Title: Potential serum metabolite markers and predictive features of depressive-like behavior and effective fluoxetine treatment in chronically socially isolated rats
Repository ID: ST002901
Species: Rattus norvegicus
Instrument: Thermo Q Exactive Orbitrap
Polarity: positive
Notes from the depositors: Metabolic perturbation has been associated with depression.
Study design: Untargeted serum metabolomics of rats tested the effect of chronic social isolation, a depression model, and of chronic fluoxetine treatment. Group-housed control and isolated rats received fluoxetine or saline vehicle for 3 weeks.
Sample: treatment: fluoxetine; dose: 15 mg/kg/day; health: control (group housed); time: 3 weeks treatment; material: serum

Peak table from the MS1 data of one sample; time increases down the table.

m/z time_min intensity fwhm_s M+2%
202.180 8.16 2.6e7 10 -
167.092 8.16 1.7e7 10 -
180.145 8.16 6.5e6 10 -
466.328 8.16 1.8e6 10 -
834.599 8.21 2.5e7 10 -
830.567 8.21 8.6e6 10 -
832.581 8.21 6.8e6 14 -
766.573 8.21 2.3e6 10 -
95.060 8.21 2.2e6 33 -
810.600 8.27 1.4e8 14 16
782.568 8.27 9.9e7 10 -
808.583 8.27 3.5e7 10 -
806.568 8.27 3.2e7 10 -
796.583 8.27 9.7e6 14 14
794.603 8.27 2.7e6 14 -
780.552 8.27 2.0e6 14 -
784.582 8.33 5.7e7 14 -
126.066 8.33 7.2e6 14 -
826.593 8.33 4.4e6 14 16
166.086 8.33 3.7e6 30 -
768.588 8.33 3.1e6 14 14
758.568 8.38 1.8e8 13 24
786.599 8.38 9.2e7 13 14
772.583 8.38 6.5e6 13 20
744.552 8.38 4.8e6 10 -
798.562 8.38 4.4e6 17 -
756.552 8.38 4.2e6 13 -
246.123 8.38 2.0e6 10 -
104.107 8.44 4.6e8 16 -
120.081 8.44 3.2e8 13 -
176.113 8.44 5.4e7 13 -
129.104 8.44 4.3e7 13 -
167.089 8.44 3.5e7 13 -
734.567 8.44 1.9e7 13 11
144.080 8.44 1.5e7 13 -
76.076 8.44 1.1e7 13 -
103.054 8.44 9.6e6 13 -
732.552 8.44 4.8e6 13 -
802.593 8.44 4.1e6 10 13
151.144 8.44 3.8e6 13 -
730.536 8.44 3.0e6 13 -
746.603 8.44 2.8e6 13 -
800.576 8.44 2.7e6 13 -
861.666 8.44 2.6e6 13 -
746.566 8.44 1.9e6 13 -
119.068 8.44 1.8e6 13 -
774.562 8.49 1.2e7 13 12
104.111 8.49 4.4e6 13 -
104.103 8.49 3.0e6 10 -
104.110 8.49 2.8e6 13 -
60.081 8.49 2.5e6 10 -
105.104 8.49 2.1e6 13 -
204.123 8.55 2.0e8 20 1
86.096 8.55 1.0e7 13 -
814.556 8.55 2.4e6 13 25
720.587 8.55 1.7e6 13 -
86.096 8.60 1.2e8 10 -
133.105 8.60 5.4e7 10 -
139.119 8.60 5.1e7 10 -
159.112 8.60 2.2e7 13 -
209.092 8.60 1.5e7 10 -
132.107 8.60 5.6e6 10 -
132.097 8.60 4.7e6 10 -
132.106 8.60 4.6e6 20 -
134.106 8.60 3.2e6 10 -
830.551 8.60 2.9e6 13 14
138.115 8.60 2.0e6 10 -
146.060 8.60 1.8e6 10 -
858.582 8.60 1.6e6 16 18
114.066 8.71 3.0e8 10 -
341.156 8.71 4.9e7 10 -
100.075 8.71 4.4e6 30 -
112.050 8.76 3.3e8 13 -
455.188 8.76 1.1e8 13 -
228.097 8.76 6.4e7 13 -
238.099 8.76 9.1e6 43 33
113.047 8.76 4.1e6 13 -
807.634 8.76 2.7e6 13 -
805.619 8.76 2.2e6 13 -
86.096 8.82 7.9e7 23 -
139.119 8.82 5.0e7 10 -
813.682 8.82 3.0e7 13 23
146.117 8.82 2.4e7 10 -
811.666 8.82 1.8e7 13 -
92.110 8.82 8.1e6 10 -
84.064 8.82 5.4e6 20 -
809.651 8.82 2.8e6 13 -
86.096 8.88 5.4e7 13 -
785.651 8.88 4.5e6 13 -
787.666 8.88 3.8e6 16 11
799.666 8.88 2.4e6 13 -
182.985 8.88 2.3e6 20 -
801.681 8.88 2.2e6 16 15
729.588 8.88 1.7e6 13 -
701.557 8.93 7.8e6 13 -
731.604 8.93 3.0e6 13 13
203.139 8.93 1.9e6 13 -
188.070 8.98 4.9e8 13 -
205.097 8.98 4.2e8 13 -
83.060 8.98 1.5e8 29 -
703.573 8.98 7.3e7 10 10
118.065 8.98 3.2e7 13 -
144.080 8.98 2.9e7 13 -
126.066 8.98 2.4e7 10 -
132.080 8.98 1.6e7 13 -
258.108 8.98 1.5e7 10 -
130.065 8.98 4.0e6 13 -
689.557 8.98 3.4e6 13 -
608.463 9.04 3.1e6 13 -
544.339 9.09 1.5e8 13 -
568.338 9.09 1.9e7 13 -
570.354 9.09 8.1e6 13 -
184.073 9.09 6.6e6 13 -
550.385 9.09 5.4e6 13 -
538.385 9.09 3.4e6 13 -
60.593 9.09 2.5e6 10 -
547.358 9.09 2.2e6 13 -
524.370 9.15 3.3e8 13 5
522.355 9.15 9.5e7 13 -
548.370 9.15 5.4e6 13 -
520.339 9.20 2.3e8 13 -
510.354 9.20 2.0e7 17 4
156.072 9.20 5.6e6 17 -
496.339 9.26 5.9e8 13 5
150.058 9.26 9.2e7 13 5
494.323 9.26 2.0e7 13 -
133.031 9.26 1.6e7 13 -
104.053 9.26 3.7e6 13 -
518.322 9.26 2.2e6 20 -
124.083 9.26 1.7e6 13 -
482.323 9.31 2.5e7 13 4
262.164 9.31 2.1e6 13 -
468.308 9.37 2.4e7 13 -
508.375 9.37 1.3e7 13 -
81.045 9.37 7.9e6 181 -
104.107 9.37 4.9e6 16 -
560.333 9.37 3.6e6 13 -
95.060 9.37 3.1e6 26 -
510.392 9.37 2.9e6 13 -
146.117 9.37 2.0e6 13 -
61.040 9.37 2.0e6 62 -
204.123 9.37 1.8e6 16 -
482.359 9.42 1.8e7 13 -
186.112 9.42 8.7e6 10 -
131.081 9.42 2.2e6 13 -
248.148 9.42 2.2e6 13 -
83.060 9.48 1.2e8 29 -
112.050 9.48 6.5e7 13 -
244.092 9.48 3.7e7 13 -
271.139 9.48 5.6e6 10 -
100.075 9.48 4.7e6 62 -
536.333 9.48 2.8e6 16 -
198.097 9.53 1.9e7 13 -
164.128 9.59 8.5e6 10 -
147.076 9.59 3.1e6 10 -
118.086 9.64 5.0e8 10 -
72.081 9.64 1.0e8 10 -
124.100 9.64 2.6e7 10 -
130.086 9.64 2.0e7 13 -
261.144 9.64 8.8e6 13 -
148.096 9.64 8.0e6 10 -
144.101 9.64 7.5e6 13 -
77.091 9.64 5.3e6 10 -
167.048 9.64 5.1e6 13 -
294.154 9.64 3.4e6 13 -
96.080 9.64 2.2e6 10 -
119.083 9.64 2.0e6 13 -
276.143 9.64 1.9e6 13 -
119.089 9.69 2.4e7 13 -
132.102 9.69 9.1e6 13 -
141.113 9.69 3.0e6 16 -
315.111 9.69 1.8e6 10 -
158.109 9.75 2.4e6 19 -
159.114 9.75 2.2e6 10 -
158.117 9.80 7.6e8 16 -
315.227 9.80 1.6e7 13 2
713.064 9.80 5.7e6 13 83
717.058 9.80 2.8e6 13 -
709.070 9.80 2.4e6 13 -
158.123 9.86 5.3e6 16 -
157.097 9.91 1.3e7 10 -
83.060 9.96 1.0e8 29 -
301.211 9.96 8.9e6 13 -
131.081 9.96 6.7e6 16 -
144.106 9.96 4.5e6 10 -
182.985 9.96 4.4e6 13 -
95.060 9.96 2.8e6 19 -
144.109 9.96 2.4e6 13 -
283.162 9.96 2.0e6 10 -
275.196 9.96 1.9e6 13 -
166.083 9.96 1.8e6 13 -
138.995 9.96 1.7e6 13 -
154.990 9.96 1.7e6 16 -
144.102 10.02 8.9e8 13 -
261.180 10.02 7.1e7 13 -
145.105 10.02 6.8e7 13 -
287.196 10.02 4.3e7 10 -
118.086 10.07 1.6e9 16 -
182.081 10.07 1.3e8 13 -
235.165 10.07 9.3e7 13 -
